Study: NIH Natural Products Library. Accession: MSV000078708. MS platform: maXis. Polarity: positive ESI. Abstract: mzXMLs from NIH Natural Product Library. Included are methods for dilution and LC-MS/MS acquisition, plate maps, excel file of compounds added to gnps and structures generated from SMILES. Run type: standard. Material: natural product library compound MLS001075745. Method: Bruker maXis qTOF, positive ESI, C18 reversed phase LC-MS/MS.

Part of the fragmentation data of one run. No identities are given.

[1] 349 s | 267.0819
above 30% of base peak	98.9836
5-30%	98.9113 / 99.0047 / 109.0019 / 134.9350 / 152.0574 / 155.1085 / 164.9313 / 165.0643 / 201.0025 / 208.0786 / 252.1466 / 254.9131
below 5%	103.0551

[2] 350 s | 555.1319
above 30% of base peak	107.9654 / 141.9599 / 177.0283 / 204.1355 / 233.0821 / 287.2111 / 289.1501 / 289.7905 / 290.1540 / 304.8969 / 307.1285 / 307.1703 / 522.7896 / 535.3466

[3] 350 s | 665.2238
above 30% of base peak	107.9716 / 167.0031 / 171.0109 / 174.0749 / 191.1350 / 343.1275 / 345.1360 / 362.1912 / 397.2220 / 406.8072 / 451.2108 / 594.8157 / 656.7990 / 665.2215

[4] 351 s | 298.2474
above 30% of base peak	152.9645 / 158.1938 / 159.1932 / 185.1268 / 186.2208 / 195.0540 / 214.9093 / 233.1335 / 242.0234 / 250.9251 / 270.1292 / 272.8314 / 296.3220
5-30%	185.8452

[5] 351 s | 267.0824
above 30% of base peak	98.9846
5-30%	99.0004 / 102.0434 / 116.0030 / 135.0275 / 146.0921 / 155.0466 / 180.0201 / 183.0556 / 195.8080 / 219.8479 / 222.0993 / 240.1229 / 265.1638

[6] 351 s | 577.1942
above 30% of base peak	147.0342 / 276.8635 / 312.2000 / 312.3161 / 355.2292 / 357.1599 / 369.1294 / 372.1373 / 384.0332 / 397.2024 / 400.8481 / 408.7929 / 457.3024 / 469.2411

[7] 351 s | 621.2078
above 30% of base peak	132.9931 / 158.9594 / 192.1215 / 280.9918 / 326.9431 / 340.9377 / 437.2010 / 439.2050 / 470.1470 / 488.8735 / 504.7724 / 535.1443 / 597.1240 / 619.3815

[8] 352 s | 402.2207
above 30% of base peak	283.2617 / 284.2624
5-30%	100.9886 / 150.9722 / 153.9926 / 285.2750 / 384.2514
below 5%	236.1394

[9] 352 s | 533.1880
above 30% of base peak	133.9772 / 212.9094 / 273.9106 / 285.0262 / 326.7738 / 329.8463 / 338.9083 / 339.7698 / 357.1560 / 377.2997 / 379.2235 / 403.1784 / 414.7983 / 426.2340

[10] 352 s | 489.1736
above 30% of base peak	140.1186 / 143.0076 / 165.0643 / 182.1008 / 184.1342 / 200.9743 / 226.9483 / 239.0723 / 291.0217 / 404.1932 / 411.9415
5-30%	287.9976 / 402.1719 / 419.1661

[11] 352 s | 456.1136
above 30% of base peak	116.0719 / 155.0711 / 172.0666 / 172.1267 / 240.1043 / 251.1520 / 284.0057 / 286.1900 / 325.1460 / 342.2507 / 342.3427 / 353.1090 / 415.2444 / 421.1664

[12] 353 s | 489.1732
above 30% of base peak	118.9435 / 149.0246 / 179.0147 / 229.9989 / 239.2571 / 251.9761 / 265.0802 / 281.1019 / 282.0471 / 295.8357 / 352.1375 / 365.1557 / 419.1737 / 487.2510

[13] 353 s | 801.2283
above 30% of base peak	158.9672 / 173.0445 / 174.0224 / 226.9604 / 294.9497 / 325.2826 / 430.2004 / 469.0644 / 537.3951 / 537.8458 / 538.4139 / 544.7353 / 547.0331 / 797.5501

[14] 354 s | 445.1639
above 30% of base peak	95.0852 / 144.0759 / 149.0174 / 168.0800 / 192.9610 / 239.1093 / 283.2617 / 310.1006 / 317.0789 / 325.1390 / 365.1519 / 366.1566 / 412.0952 / 443.3524

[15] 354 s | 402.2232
above 30% of base peak	119.0521 / 128.9570 / 133.9796 / 135.0645 / 147.1114 / 176.1107 / 211.0636 / 225.7716 / 283.2617 / 296.2912 / 303.0024 / 310.8651 / 359.2354 / 396.8613

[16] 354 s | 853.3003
above 30% of base peak	142.9458 / 247.0935 / 334.8682 / 357.1643 / 371.1780 / 396.0370 / 396.1084 / 473.1943 / 497.0840 / 501.8656 / 559.2971 / 578.7379 / 589.7737 / 656.1262

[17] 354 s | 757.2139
above 30% of base peak	158.9669 / 171.0590 / 199.0941 / 230.1196 / 259.1058 / 305.9126 / 343.1277 / 345.2102 / 350.8935 / 371.1934 / 419.2378 / 453.2299 / 479.2401 / 712.3907

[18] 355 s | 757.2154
above 30% of base peak	155.0689 / 156.0917 / 174.0434 / 216.0867 / 233.1882 / 287.1438 / 297.3095 / 327.3282 / 348.1822 / 492.1617 / 499.8967 / 571.8018 / 579.7054 / 594.8112

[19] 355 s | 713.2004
above 30% of base peak	109.9515 / 129.9829 / 171.0760 / 183.1041 / 198.9059 / 199.0912 / 200.1035 / 240.9162 / 256.1763 / 357.1561 / 435.1517 / 447.0310 / 506.1953 / 641.3644

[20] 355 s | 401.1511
above 30% of base peak	138.1373 / 173.9410 / 180.1616 / 185.1593 / 211.1474 / 239.1001 / 256.2018 / 268.1896 / 271.2622 / 283.2663 / 284.2473 / 311.1950 / 313.1924 / 393.3364

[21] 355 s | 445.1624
above 30% of base peak	107.9737 / 108.0544 / 112.1158 / 119.0912 / 153.0285 / 175.0110 / 195.1012 / 239.0681 / 255.9948 / 259.1026 / 377.1645 / 383.1561 / 419.1878 / 420.1623

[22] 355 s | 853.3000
above 30% of base peak	134.9975 / 299.0932 / 301.2069 / 371.1785 / 430.9231 / 438.9297 / 501.8521 / 545.0936 / 565.1346 / 630.8333 / 662.9087 / 674.0804 / 702.9324 / 808.0331

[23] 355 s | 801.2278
above 30% of base peak	128.9457 / 226.9440 / 258.9937 / 265.9713 / 325.0995 / 345.1362 / 371.1665 / 389.1674 / 469.9700 / 523.6502 / 530.9305 / 576.0453 / 713.4192 / 769.0481

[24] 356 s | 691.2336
above 30% of base peak	121.0649 / 201.1155 / 233.1891 / 300.9134 / 307.1286 / 321.1712 / 326.3028 / 341.2022 / 379.8595 / 407.1825 / 408.1733 / 423.1539 / 440.7621 / 671.0196

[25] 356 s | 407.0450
above 30% of base peak	98.9785 / 100.9825 / 112.1072 / 136.9304 / 153.0381 / 199.0601 / 205.0320 / 252.9845 / 256.8645 / 268.8709 / 273.9466 / 317.2096 / 321.2029 / 360.9080

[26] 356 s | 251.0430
above 30% of base peak	103.0510 / 105.0729 / 118.9216 / 133.0668 / 133.0871 / 133.9838 / 134.0716 / 149.0949 / 192.0798 / 204.0927 / 208.1100 / 222.1138
5-30%	160.0803 / 195.1066

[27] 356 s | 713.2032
above 30% of base peak	243.1111 / 269.2007 / 315.1828 / 366.9182 / 371.1583 / 386.8577 / 429.9645 / 463.2262 / 504.0252 / 514.8196 / 549.1244 / 567.9959 / 614.3208 / 656.7321

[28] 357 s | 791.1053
above 30% of base peak	407.1824 / 408.1870
5-30%	224.7616 / 231.0680 / 240.9158 / 254.9383 / 276.9856 / 300.8854 / 311.1174 / 371.1665 / 389.1747 / 409.1833 / 475.0788 / 734.8030

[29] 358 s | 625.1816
above 30% of base peak	127.0340 / 128.0432 / 200.0696 / 200.0995 / 218.0748 / 288.9204 / 301.1688 / 307.7426 / 456.1367 / 496.8618 / 529.2074 / 544.0761 / 551.8192 / 553.2695

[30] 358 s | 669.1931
above 30% of base peak	107.9654 / 142.9386 / 179.1318 / 223.9062 / 270.8623 / 315.1820 / 361.9867 / 369.2018 / 387.1360 / 435.2179 / 461.9445 / 593.6464 / 651.7589 / 656.8550

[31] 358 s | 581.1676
above 30% of base peak	100.8946 / 111.0414 / 124.8429 / 127.0348 / 184.1042 / 271.1474 / 287.1302 / 315.7617 / 332.1746 / 371.1624 / 375.1995 / 439.2798 / 509.2651 / 565.8395

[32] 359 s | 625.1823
above 30% of base peak	124.0769 / 141.0508 / 158.9668 / 200.0978 / 204.0701 / 215.1251 / 357.1506 / 371.1510 / 383.1715 / 458.0941 / 465.1497 / 574.1169 / 622.4331 / 623.4417

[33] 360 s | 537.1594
above 30% of base peak	105.0731 / 120.9749 / 155.0654 / 156.0711 / 171.0615 / 185.0832 / 199.1050 / 214.1189 / 218.0804 / 271.1526 / 303.1577 / 304.0906 / 448.3694 / 491.5871

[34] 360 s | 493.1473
above 30% of base peak	136.1234 / 155.9299 / 171.0667 / 172.0951 / 201.0051 / 232.0889 / 245.7840 / 254.8493 / 326.0255 / 348.1891 / 365.1322 / 369.1517 / 382.1704 / 447.1902

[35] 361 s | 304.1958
above 30% of base peak	118.9932 / 202.8775 / 205.2001 / 212.2345 / 231.1348 / 259.1214 / 284.0959
5-30%	131.9735

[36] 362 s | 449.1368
above 30% of base peak	192.0356 / 199.0955 / 200.1032 / 245.7902 / 254.9911 / 265.0697 / 269.9845 / 277.0101 / 291.0174 / 369.1380 / 371.2540 / 375.1373 / 383.1538 / 405.1544

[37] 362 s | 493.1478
above 30% of base peak	129.0472 / 139.0462 / 199.0937 / 200.1032 / 202.0873 / 223.1293 / 247.2464 / 357.1403 / 358.1454 / 360.2767 / 381.1754 / 395.1140 / 419.2156 / 491.2341

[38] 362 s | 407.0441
above 30% of base peak	246.9992 / 271.9801 / 405.2560
5-30%	122.0697 / 131.0878 / 133.0595 / 171.0601 / 264.1401 / 281.1748 / 295.1885 / 298.7383 / 321.0636 / 369.1249 / 387.1517

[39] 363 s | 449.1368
above 30% of base peak	137.1377 / 143.0526 / 200.8893 / 218.0861 / 219.0689 / 241.9888 / 287.9937 / 291.0347 / 357.0161 / 363.0660 / 371.1541 / 371.1886 / 383.1499 / 386.1687

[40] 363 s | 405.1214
above 30% of base peak	112.0565 / 133.0571 / 149.0267 / 167.0413 / 170.2047 / 171.0652 / 283.2644 / 284.2635 / 290.1628 / 297.7551 / 325.2136 / 344.1674 / 348.1517 / 377.1675

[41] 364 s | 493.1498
above 30% of base peak	181.0090 / 267.1405 / 283.2610 / 302.8839 / 315.7895 / 384.1181 / 391.2108 / 405.2544 / 409.1662 / 418.2583 / 419.1785 / 421.1644 / 423.1816 / 465.2777

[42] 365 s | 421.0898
above 30% of base peak	146.9814 / 148.0734 / 172.9551 / 185.0912 / 191.0136 / 221.0527 / 232.8868 / 246.8740 / 258.9963 / 311.1522 / 321.1443 / 385.6682 / 391.1714 / 402.1711

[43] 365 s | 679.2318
above 30% of base peak	220.1100 / 227.1188 / 291.1162 / 327.9579 / 357.1403 / 360.8849 / 368.2839 / 371.1600 / 416.1687 / 449.8665 / 458.4213 / 463.2450 / 474.1721 / 601.0489

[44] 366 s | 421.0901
above 30% of base peak	146.9794 / 221.0500 / 321.1433 / 401.1586
5-30%	221.1036 / 240.9252 / 244.9238 / 260.1446 / 277.1183 / 322.1487 / 339.1830 / 358.1872 / 419.1752 / 419.1809

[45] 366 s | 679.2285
above 30% of base peak	156.9506 / 175.0346 / 199.8838 / 278.1762 / 292.0887 / 363.4118 / 371.1682 / 398.1506 / 434.7902 / 445.0887 / 466.3523 / 518.1218 / 555.1294 / 649.2156

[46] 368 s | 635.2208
above 30% of base peak	148.9445 / 187.0328 / 316.1688 / 327.8831 / 362.8471 / 371.1607 / 387.1559 / 424.6989 / 470.7212 / 478.9396 / 501.1303 / 537.4120 / 569.1257 / 631.3535

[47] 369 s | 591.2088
above 30% of base peak	249.1122 / 283.2514 / 320.8786 / 324.9127 / 335.2176 / 365.1174 / 365.1478 / 366.1335 / 366.1678 / 371.1552 / 372.1715 / 422.8262 / 548.2343 / 589.3867

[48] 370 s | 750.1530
above 30% of base peak	232.9753 / 266.1822 / 349.8217 / 371.1588 / 408.2495 / 419.8887 / 453.0050 / 557.3591 / 580.0070 / 695.3455 / 709.3746 / 710.3893 / 711.3883 / 711.4278

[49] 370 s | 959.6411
above 30% of base peak	135.0065 / 261.1824 / 305.1711 / 311.1209 / 349.0105 / 371.1583 / 513.0690 / 523.1533 / 525.8289 / 617.0963 / 664.4615 / 715.0886 / 747.9662 / 892.8799

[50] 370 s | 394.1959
above 30% of base peak	128.1490 / 149.0188 / 174.0984 / 192.1240 / 199.0040 / 311.1139

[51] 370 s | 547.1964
above 30% of base peak	147.0847 / 156.9506 / 197.0770 / 236.0535 / 249.1938 / 297.2542 / 344.8401 / 371.1660 / 392.3616 / 452.6617 / 468.3227 / 500.7910 / 542.7813 / 545.3764

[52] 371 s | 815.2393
above 30% of base peak	162.0454 / 335.8481 / 357.1407 / 357.8782 / 371.1648 / 373.1511 / 425.1455 / 489.1677 / 506.1454 / 548.0942 / 561.0912 / 600.8056 / 617.7393 / 813.4612

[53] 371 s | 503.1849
above 30% of base peak	166.0885 / 190.0742 / 217.0618 / 252.9624 / 273.9697 / 279.1927 / 313.0336 / 367.0898 / 371.1617 / 373.2049 / 382.1278 / 397.1900 / 419.1466 / 485.3543

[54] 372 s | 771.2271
above 30% of base peak	129.9873 / 171.0655 / 244.1177 / 248.9018 / 262.0839 / 287.1588 / 371.1470 / 371.1777 / 401.1626 / 429.1150 / 464.7719 / 484.1801 / 501.1297 / 507.3037

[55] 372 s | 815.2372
above 30% of base peak	128.9501 / 185.0806 / 225.2214 / 297.1034 / 365.1816 / 371.1536 / 372.1523 / 391.0933 / 421.8485 / 454.8367 / 538.3947 / 623.7444 / 721.0247 / 793.1376

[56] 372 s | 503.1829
above 30% of base peak	132.9884 / 168.9945 / 188.9427 / 221.9983 / 250.9879 / 259.0960 / 275.0613 / 279.0665 / 287.9468 / 298.3706 / 365.1401 / 369.1023 / 381.1287 / 397.1187

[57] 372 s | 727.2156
above 30% of base peak	128.9502 / 177.1263 / 226.9482 / 258.1454 / 301.1549 / 384.6884 / 435.2261 / 504.1595 / 514.8289 / 518.1218 / 539.8041 / 569.0966 / 642.3432 / 645.5139

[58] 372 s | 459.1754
above 30% of base peak	196.1397 / 251.0415 / 284.0223 / 286.1428 / 300.0813 / 302.1055 / 303.1174 / 311.1491 / 332.9294 / 347.0872 / 371.1631 / 390.9319 / 421.1784 / 429.1603

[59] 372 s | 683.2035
above 30% of base peak	132.9838 / 168.9091 / 181.0575 / 199.0902 / 243.1174 / 287.1477 / 360.2052 / 371.1674 / 421.1580 / 435.1970 / 597.2985 / 598.3204 / 665.2059 / 680.9388

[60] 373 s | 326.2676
above 30% of base peak	100.0746 / 162.9412 / 184.1992 / 184.8859 / 186.0949 / 186.2191 / 187.2179 / 224.8604 / 251.1395
5-30%	252.2131

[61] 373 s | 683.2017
above 30% of base peak	111.0457 / 155.0665 / 169.0800 / 244.1241 / 295.9076 / 303.1583 / 392.2162 / 406.1613 / 419.2408 / 507.1254 / 519.1103 / 597.3287 / 598.3356 / 679.4582

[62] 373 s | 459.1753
above 30% of base peak	155.9550 / 208.9351 / 243.0866 / 273.1208 / 283.2784 / 298.9247 / 302.1065 / 333.1265 / 351.1223 / 360.1187 / 371.1617 / 375.1804 / 393.2417 / 400.2307

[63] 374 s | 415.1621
above 30% of base peak	128.9367 / 132.0816 / 160.9883 / 192.0828 / 201.9689 / 227.9539 / 261.0541 / 276.2445 / 311.2126 / 357.1336 / 358.8546 / 371.1742 / 397.2976 / 398.3337

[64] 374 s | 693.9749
above 30% of base peak	106.0712 / 121.0779 / 132.0810 / 165.0737 / 168.0877 / 221.0571 / 222.0667 / 223.0766 / 239.0762 / 251.0711 / 341.1216 / 398.1303 / 399.1317 / 464.9998

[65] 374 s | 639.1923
above 30% of base peak	103.9867 / 112.0484 / 114.0609 / 156.0743 / 171.0683 / 174.0408 / 246.1059 / 303.1306 / 371.1453 / 432.2297 / 453.9801 / 531.1187 / 553.2866 / 563.1209

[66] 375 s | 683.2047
above 30% of base peak	150.0103 / 171.0579 / 184.9861 / 186.0976 / 199.0978 / 211.7843 / 230.1136 / 347.1697 / 370.9711 / 371.1525 / 415.8532 / 419.2202 / 597.3186 / 598.3080

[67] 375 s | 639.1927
above 30% of base peak	120.0466 / 142.0644 / 155.0698 / 218.9193 / 237.7909 / 247.2156 / 258.8881 / 287.1485 / 361.1917 / 371.1634 / 375.1917 / 383.1562 / 515.3083 / 554.3055

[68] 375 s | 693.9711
above 30% of base peak	96.8713 / 117.0562 / 132.0821 / 157.0556 / 221.0572 / 251.0726 / 254.0783 / 296.0892 / 297.0782 / 398.1372 / 399.1237 / 419.1757
5-30%	121.0628 / 133.0606

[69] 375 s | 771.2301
above 30% of base peak	135.0021 / 205.9168 / 280.0152 / 287.1473 / 292.9093 / 322.3673 / 360.8670 / 372.1642 / 433.8907 / 482.1770 / 685.3874 / 694.4889 / 716.1812 / 730.9196

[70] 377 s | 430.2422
above 30% of base peak	311.2943
5-30%	113.0238 / 129.0565 / 155.0442 / 226.9575 / 233.1488 / 239.0755 / 288.1701 / 312.3030 / 314.2502 / 324.3228 / 325.3247 / 347.8853 / 360.3152

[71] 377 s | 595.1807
above 30% of base peak	111.0404 / 127.0348 / 155.0686 / 200.1031 / 232.0924 / 243.1199 / 246.1072 / 259.1186 / 262.1020 / 303.1480 / 331.1719 / 469.2459 / 509.2712 / 510.2787

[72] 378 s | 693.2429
above 30% of base peak	302.1508 / 311.2970 / 371.1646 / 371.1904 / 419.1188 / 419.1753 / 443.2185 / 474.0522 / 525.2949 / 548.6031 / 549.6199 / 556.8854 / 666.1722 / 678.7809

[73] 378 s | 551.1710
above 30% of base peak	111.0439 / 138.0930 / 155.0747 / 156.0758 / 157.0805 / 186.0922 / 188.0601 / 199.0952 / 202.0849 / 207.0923 / 251.8719 / 465.2422 / 470.2249 / 548.3468

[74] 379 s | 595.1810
above 30% of base peak	171.0629 / 199.0946 / 243.1176 / 261.0936 / 331.1692 / 509.2684
5-30%	127.0399 / 185.0807 / 303.1410 / 332.1819 / 347.1704 / 469.2484 / 510.2722 / 511.2714

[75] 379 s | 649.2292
above 30% of base peak	149.0975 / 160.0729 / 243.1392 / 251.1300 / 277.1084 / 368.3267 / 372.1764 / 546.3627 / 557.2466 / 562.0114 / 565.1285 / 577.8570 / 599.1730 / 647.4752

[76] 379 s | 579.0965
above 30% of base peak	301.1360 / 302.1488
5-30%	156.9881 / 224.1237 / 227.9478 / 299.1104 / 320.1482 / 371.1584 / 383.1793 / 411.1542 / 437.1800 / 443.2181 / 459.1981 / 577.3835

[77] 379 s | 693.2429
above 30% of base peak	129.9965 / 220.9332 / 301.1396 / 326.0475 / 343.2124 / 348.2824 / 357.1462 / 381.1716 / 391.2864 / 419.1730 / 525.3066 / 646.6372 / 665.8788 / 678.6040

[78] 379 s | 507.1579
above 30% of base peak	107.9654 / 111.0352 / 127.0363 / 140.0827 / 156.0718 / 162.8065 / 191.0305 / 295.1342 / 301.1405 / 304.1362 / 381.1898 / 420.1662 / 421.2180 / 505.3333

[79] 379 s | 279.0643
above 30% of base peak	149.0225 / 150.0254
5-30%	121.0356 / 122.0369 / 132.8645 / 160.9100 / 172.0588 / 209.1048 / 212.0623 / 220.1311 / 221.1215 / 238.1469
below 5%	149.8372 / 183.9075

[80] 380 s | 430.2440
above 30% of base peak	139.9891 / 178.9614 / 311.2907 / 312.3089 / 371.1607 / 374.0439 / 412.1718
5-30%	209.0098 / 214.1280 / 237.9350 / 367.9448 / 369.1560 / 405.1590 / 427.2907

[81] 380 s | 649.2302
above 30% of base peak	135.0042 / 216.0542 / 357.1330 / 371.1518 / 385.1801 / 391.1797 / 429.1188 / 441.5102 / 486.1788 / 517.1569 / 561.8031 / 629.0939 / 645.4325 / 647.4845

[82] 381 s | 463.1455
above 30% of base peak	156.0766 / 177.0228 / 182.9584 / 215.0870 / 215.1626 / 255.2212 / 263.0900 / 265.0759 / 273.0019 / 294.0135 / 295.0313 / 310.9944 / 362.2249 / 405.1866

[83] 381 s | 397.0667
above 30% of base peak	119.0856 / 135.0828
5-30%	108.0873 / 110.0578 / 283.1808 / 395.1655 / 395.2526

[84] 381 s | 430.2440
above 30% of base peak	311.2924 / 312.3066
5-30%	95.0812 / 213.9210 / 252.8990 / 283.2713 / 291.0281 / 304.1150 / 311.8233 / 312.1221 / 324.3172 / 363.1042 / 371.1732 / 427.2985

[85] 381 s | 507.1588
above 30% of base peak	111.0392 / 127.0390 / 142.9910 / 155.0659 / 156.0743 / 171.0578 / 179.0129 / 221.0594 / 243.1153 / 285.1338 / 353.0867 / 371.1599 / 421.2244 / 422.2294

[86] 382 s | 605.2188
above 30% of base peak	128.9480 / 171.1046 / 216.9770 / 225.0693 / 287.9470 / 315.1927 / 437.2355 / 438.2377 / 438.3627 / 445.2863 / 471.0794 / 562.6958 / 602.3879 / 602.9155

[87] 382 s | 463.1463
above 30% of base peak	111.0408 / 119.0651 / 155.0674 / 160.0865 / 170.9407 / 189.0550 / 210.7658 / 240.9903 / 263.0871 / 317.1781 / 377.1830 / 384.1501 / 385.2857 / 399.1324

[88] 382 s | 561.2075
above 30% of base peak	116.9613 / 173.0968 / 199.0912 / 235.0702 / 309.1234 / 357.1335 / 364.9464 / 393.2211 / 430.3489 / 445.5005 / 447.9151 / 477.0943 / 512.2809 / 559.3629

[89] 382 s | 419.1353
above 30% of base peak	109.0476 / 112.0462 / 144.0520 / 223.1267 / 234.0947 / 245.1202 / 273.8217 / 292.7082 / 293.1371 / 341.2573 / 350.1942
5-30%	285.1708 / 387.0774

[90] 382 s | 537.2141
above 30% of base peak	133.0849 / 151.1483 / 158.0848 / 159.9722 / 223.1029 / 226.9453 / 242.9314 / 280.1849 / 299.0278 / 371.1531 / 372.1717 / 406.1652 / 470.7469 / 481.2244

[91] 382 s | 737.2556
above 30% of base peak	134.9974 / 270.9639 / 305.1575 / 311.7745 / 353.2325 / 353.2699 / 372.1585 / 385.1702 / 463.2588 / 470.0562 / 694.1319 / 723.8818 / 735.4424 / 735.7200
